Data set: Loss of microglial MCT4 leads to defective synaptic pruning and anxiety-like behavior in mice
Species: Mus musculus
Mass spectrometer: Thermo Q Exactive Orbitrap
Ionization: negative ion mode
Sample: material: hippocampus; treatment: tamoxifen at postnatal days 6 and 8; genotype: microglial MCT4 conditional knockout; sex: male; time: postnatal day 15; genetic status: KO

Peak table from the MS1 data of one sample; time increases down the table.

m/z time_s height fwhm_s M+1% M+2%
309.039 32 1.9e4 2 - -
149.008 32 1.6e4 1 - -
588.073 32 1.5e4 1 - -
360.048 32 1.4e4 1 - -
498.076 32 9.5e4 1 - -
429.020 32 9.3e4 2 - -
268.916 32 9.1e4 1 - -
176.526 32 7.9e4 3 - -
85.028 32 7.3e4 5 - -
307.957 32 7.2e4 2 - -
202.949 32 6.8e4 2 - -
317.098 32 5.9e4 2 - -
247.057 32 5.9e4 2 - -
399.009 32 4.5e4 1 - -
464.080 32 4.3e4 1 - -
336.051 32 4.2e4 4 - -
338.988 32 4.2e4 2 - -
334.026 32 3.5e4 2 - -
261.037 32 3.3e4 3 - -
131.034 32 3.2e4 2 - -
352.045 32 2.5e4 2 - -
558.063 32 2.3e4 2 - -
402.994 32 2.3e4 2 - -
258.072 32 1.7e4 3 - -
100.932 32 1.4e4 2 - -
583.057 33 6.1e4 1 - -
248.934 33 5.6e4 2 - -
333.028 33 4.4e4 3 49 -
382.100 33 3.5e4 1 - -
386.032 33 3.3e4 2 - -
203.946 33 3.0e4 2 - -
134.046 33 2.5e4 2 - -
302.044 33 2.2e4 2 - -
168.529 33 1.8e4 2 - -
103.002 33 7.6e4 3 - -
230.991 33 6.5e4 1 - -
398.025 33 3.6e4 2 - -
476.957 33 3.0e4 1 - -
373.064 33 3.0e4 1 - -
280.022 33 2.2e4 1 - -
